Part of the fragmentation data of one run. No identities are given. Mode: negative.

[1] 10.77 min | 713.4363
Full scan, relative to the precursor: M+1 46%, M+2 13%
713.4363 <999> | 126.9053 <147> | 649.3876 <97> | 363.1174 <58> | 331.0940 <50> | 650.3890 <46> | 343.0833 <40> | 510.2596 <39> | 364.1169 <36> | 162.9830 <35> | 681.4135 <34>

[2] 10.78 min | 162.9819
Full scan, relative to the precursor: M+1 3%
127.0217 <999>

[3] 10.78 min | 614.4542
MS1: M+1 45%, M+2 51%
535.3533 <999> | 534.3511 <693> | 578.4800 <438> | 283.2633 <358> | 126.9049 <326> | 363.1746 <316> | 536.3489 <226> | 579.4803 <203> | 601.4505 <174> | 578.4611 <168> | 614.4501 <161> | 519.3659 <142> | 595.3163 <139> | 533.3474 <119>

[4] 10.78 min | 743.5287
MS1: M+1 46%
743.5287 <999> | 126.9038 <530> | 255.2362 <70>

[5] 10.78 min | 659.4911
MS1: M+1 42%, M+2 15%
659.4930 <999> | 269.2491 <625> | 126.9051 <193> | 612.3300 <179> | 613.3282 <168> | 593.3194 <148> | 270.2549 <112> | 389.2356 <105> | 118.9934 <99> | 657.4732 <99> | 284.2646 <90>

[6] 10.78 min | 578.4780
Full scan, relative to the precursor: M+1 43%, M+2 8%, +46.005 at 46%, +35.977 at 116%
126.9044 <999> | 578.4738 <505> | 533.3498 <470> | 534.3340 <247> | 387.2644 <217> | 506.9978 <217>

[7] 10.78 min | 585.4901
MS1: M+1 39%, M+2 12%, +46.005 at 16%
585.4881 <999> | 533.3495 <668> | 255.2327 <400> | 112.9842 <320> | 248.0799 <178> | 310.2394 <164> | 126.9055 <156> | 256.2345 <142>

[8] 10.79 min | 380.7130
126.9048 <999> | 380.7122 <277> | 283.2645 <72>

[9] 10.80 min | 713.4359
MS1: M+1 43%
713.4385 <999> | 126.9047 <88> | 681.4081 <51> | 311.0640 <47> | 649.3893 <45> | 331.0927 <38> | 363.1208 <37> | 650.3772 <28>

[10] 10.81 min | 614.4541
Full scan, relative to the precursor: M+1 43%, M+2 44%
534.3539 <999> | 535.3505 <999> | 578.4788 <624> | 614.4587 <406> | 601.4557 <357> | 363.1837 <326> | 284.2658 <303> | 536.3513 <299> | 283.2637 <268> | 531.3502 <250> | 126.9060 <187> | 595.3197 <187> | 579.4760 <183> | 533.3539 <178>

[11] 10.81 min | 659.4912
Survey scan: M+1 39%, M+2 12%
659.4879 <999> | 269.2471 <501> | 270.2534 <172> | 126.9043 <170> | 612.3334 <124> | 451.2844 <95> | 613.3229 <87>

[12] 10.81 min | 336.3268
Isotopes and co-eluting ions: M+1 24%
336.3261 <999> | 335.2913 <168>

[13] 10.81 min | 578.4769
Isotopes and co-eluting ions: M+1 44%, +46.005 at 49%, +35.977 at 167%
533.3483 <999> | 298.2672 <373> | 578.4820 <373>

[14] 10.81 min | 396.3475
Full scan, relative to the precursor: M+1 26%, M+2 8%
336.3272 <999>

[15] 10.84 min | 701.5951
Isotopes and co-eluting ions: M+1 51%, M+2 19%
641.5721 <999> | 642.5740 <459> | 643.5737 <131>

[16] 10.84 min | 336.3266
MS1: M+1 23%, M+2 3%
336.3265 <999>

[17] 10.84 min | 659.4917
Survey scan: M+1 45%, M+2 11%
659.4911 <999> | 269.2492 <428> | 126.9044 <178> | 256.2337 <107> | 612.3487 <107> | 657.4785 <99> | 593.3211 <94>

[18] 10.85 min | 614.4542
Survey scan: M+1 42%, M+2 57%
535.3526 <999> | 283.2618 <812> | 534.3523 <747> | 536.3472 <700> | 614.4516 <303> | 473.3906 <233> | 449.4161 <224> | 143.0316 <191> | 579.4813 <177> | 594.3199 <173>

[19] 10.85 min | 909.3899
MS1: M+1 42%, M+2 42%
126.9051 <999> | 909.3908 <164> | 783.4763 <144> | 781.4813 <135> | 781.4546 <113> | 782.4839 <104>

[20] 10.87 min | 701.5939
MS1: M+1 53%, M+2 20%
641.5723 <999> | 642.5743 <461> | 643.5750 <137>

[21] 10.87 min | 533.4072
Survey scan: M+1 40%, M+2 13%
473.3850 <999> | 474.3864 <346> | 475.3847 <85>

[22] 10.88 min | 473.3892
473.3851 <999> | 219.0878 <150> | 387.2752 <92> | 457.3476 <82> | 458.3552 <59>

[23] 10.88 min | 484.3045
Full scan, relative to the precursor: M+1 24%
126.9040 <999> | 312.2847 <863>

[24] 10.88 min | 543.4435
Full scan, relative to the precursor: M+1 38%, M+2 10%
543.4463 <999> | 101.0256 <136> | 464.2698 <136> | 465.2503 <106> | 152.9970 <101>

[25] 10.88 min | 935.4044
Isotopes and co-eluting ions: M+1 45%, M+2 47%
126.9049 <999> | 935.3958 <150> | 807.4928 <133> | 809.4930 <56> | 808.4915 <47> | 293.1624 <36> | 196.8385 <35> | 293.1751 <28>

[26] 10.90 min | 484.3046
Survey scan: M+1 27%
312.2886 <999> | 126.9068 <592> | 331.2810 <500>

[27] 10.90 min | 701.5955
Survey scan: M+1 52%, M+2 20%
641.5714 <999> | 642.5741 <480> | 643.5748 <128>

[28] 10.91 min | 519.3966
473.3840 <999> | 474.3882 <405> | 475.3836 <62> | 457.3557 <23>

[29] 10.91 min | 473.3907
473.3847 <999> | 457.3545 <130> | 219.0904 <83> | 458.3554 <54> | 387.2759 <43> | 311.2979 <33> | 388.2779 <29> | 126.9032 <27>

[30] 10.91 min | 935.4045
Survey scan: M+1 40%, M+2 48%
126.9052 <999> | 807.5004 <130> | 935.4064 <106> | 462.3591 <58> | 808.4969 <52> | 293.1749 <50> | 807.4713 <42> | 809.4808 <30> | 459.3297 <29>

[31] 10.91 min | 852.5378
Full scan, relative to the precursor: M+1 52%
852.5381 <999> | 126.9044 <514> | 491.3234 <253> | 277.2199 <152> | 317.2112 <152> | 850.5646 <152>

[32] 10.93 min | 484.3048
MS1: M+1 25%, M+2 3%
126.9046 <999>

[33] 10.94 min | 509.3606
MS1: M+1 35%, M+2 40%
126.9055 <999> | 267.0617 <615> | 193.0452 <483> | 161.1013 <472> | 363.1777 <439>

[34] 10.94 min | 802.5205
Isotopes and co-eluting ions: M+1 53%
802.5213 <999> | 126.9057 <277> | 235.0809 <116> | 391.2228 <110> | 417.2465 <88> | 255.2277 <78> | 426.4674 <76>

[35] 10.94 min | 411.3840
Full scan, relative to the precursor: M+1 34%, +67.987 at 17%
411.3813 <999> | 252.7702 <158> | 365.1632 <107> | 239.2390 <104>

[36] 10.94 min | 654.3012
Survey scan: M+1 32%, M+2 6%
312.2901 <999> | 484.3047 <320> | 189.0179 <242> | 313.2947 <171> | 485.3080 <141> | 145.0275 <102> | 162.9812 <64> | 171.0076 <56> | 112.9851 <55> | 118.9926 <49> | 115.0172 <38> | 356.3147 <25> | 146.0313 <20>

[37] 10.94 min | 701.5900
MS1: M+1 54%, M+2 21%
641.5720 <999> | 642.5731 <547> | 643.5744 <134> | 312.2903 <36>

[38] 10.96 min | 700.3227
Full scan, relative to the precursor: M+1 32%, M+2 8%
641.5713 <999> | 642.5728 <257> | 312.2890 <61>

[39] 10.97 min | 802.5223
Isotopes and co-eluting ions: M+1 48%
802.5213 <999> | 126.9050 <358> | 391.2245 <143> | 255.2330 <131> | 470.4070 <73> | 324.2505 <58> | 474.3900 <58> | 473.3871 <56> | 239.0558 <52>

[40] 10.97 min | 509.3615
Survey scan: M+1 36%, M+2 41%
126.9039 <999> | 363.1833 <820> | 412.3842 <525> | 423.1494 <487> | 478.8910 <487>

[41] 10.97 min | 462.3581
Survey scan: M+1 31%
112.0405 <999> | 462.3564 <868> | 166.0510 <845> | 184.0628 <807> | 126.9055 <346> | 137.0064 <284>

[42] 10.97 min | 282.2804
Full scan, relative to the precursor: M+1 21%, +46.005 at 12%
126.9008 <999> | 265.2485 <803>

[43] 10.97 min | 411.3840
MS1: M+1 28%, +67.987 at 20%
411.3814 <999>

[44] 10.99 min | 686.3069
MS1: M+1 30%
641.5729 <999> | 642.5735 <290> | 126.9043 <102> | 312.2917 <73> | 278.2445 <50> | 329.2874 <47> | 641.6170 <32> | 296.2359 <28> | 551.1274 <26> | 296.2592 <26> | 624.5135 <25>

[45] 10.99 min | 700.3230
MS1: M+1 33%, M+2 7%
641.5716 <999> | 642.5740 <283> | 312.2901 <80> | 643.5755 <21> | 313.2954 <21> | 126.9044 <21>

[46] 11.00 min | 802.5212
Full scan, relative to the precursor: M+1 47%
802.5209 <999> | 126.9038 <742> | 281.2488 <308> | 285.2422 <186> | 255.2340 <141> | 391.2175 <125> | 741.4866 <125> | 769.5134 <125> | 473.3815 <122>

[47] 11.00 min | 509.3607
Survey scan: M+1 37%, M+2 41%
363.1809 <999> | 465.2936 <863> | 126.9054 <787> | 465.1851 <605>

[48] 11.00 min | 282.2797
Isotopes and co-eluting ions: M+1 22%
282.2839 <999>

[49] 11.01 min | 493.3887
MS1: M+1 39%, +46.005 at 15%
363.1832 <999> | 433.2629 <420>

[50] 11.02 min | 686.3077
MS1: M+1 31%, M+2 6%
641.5726 <999> | 642.5751 <405> | 126.9054 <94> | 312.2915 <85> | 296.2620 <64> | 281.2484 <59> | 641.5161 <28>

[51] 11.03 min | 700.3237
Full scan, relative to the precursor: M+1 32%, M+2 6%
641.5714 <999> | 642.5746 <288> | 312.2901 <110>

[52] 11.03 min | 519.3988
473.3840 <999> | 474.3854 <323> | 475.3672 <50> | 126.9044 <36> | 457.3506 <33> | 219.0870 <28> | 475.3801 <28> | 145.0510 <26>

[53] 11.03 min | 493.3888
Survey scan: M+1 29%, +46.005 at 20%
363.1854 <999> | 433.2608 <621> | 129.0354 <103> | 475.3752 <103>

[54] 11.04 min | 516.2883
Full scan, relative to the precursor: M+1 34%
126.9063 <999> | 473.3797 <948> | 471.2642 <779>

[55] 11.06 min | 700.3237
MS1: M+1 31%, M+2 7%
641.5716 <999> | 642.5757 <256> | 312.2905 <89> | 313.2946 <22>

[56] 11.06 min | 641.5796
641.5735 <999> | 311.2954 <887> | 312.2945 <263> | 126.9049 <255> | 161.0996 <200> | 162.1014 <167> | 387.2763 <78> | 283.2421 <65>

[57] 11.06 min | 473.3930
311.2967 <999> | 387.2723 <460> | 219.0878 <441> | 457.3543 <330> | 312.2960 <176> | 458.3503 <157>

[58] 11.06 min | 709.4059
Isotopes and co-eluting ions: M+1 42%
126.9042 <999> | 677.3779 <791> | 678.3874 <323> | 282.2823 <161>

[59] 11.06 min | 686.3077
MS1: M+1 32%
641.5717 <999> | 642.5749 <207> | 624.5219 <91> | 625.5196 <88> | 126.9052 <65> | 312.2938 <54> | 626.5222 <52> | 312.2800 <44> | 162.8963 <37> | 329.2932 <37> | 630.5624 <37> | 414.5037 <37> | 313.2927 <33> | 364.1800 <29>

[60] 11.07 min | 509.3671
363.1846 <999> | 126.9048 <373> | 411.3787 <373> | 219.0855 <365> | 269.2383 <333> | 141.0203 <301>

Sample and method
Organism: Asparagopsis taxiformis
Acquired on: Bruker timsTOF
Sample: material: gametophyte thalli; time: Summer; sampling year: 2021; extract: crude extract; fractiontype: Crude
Study: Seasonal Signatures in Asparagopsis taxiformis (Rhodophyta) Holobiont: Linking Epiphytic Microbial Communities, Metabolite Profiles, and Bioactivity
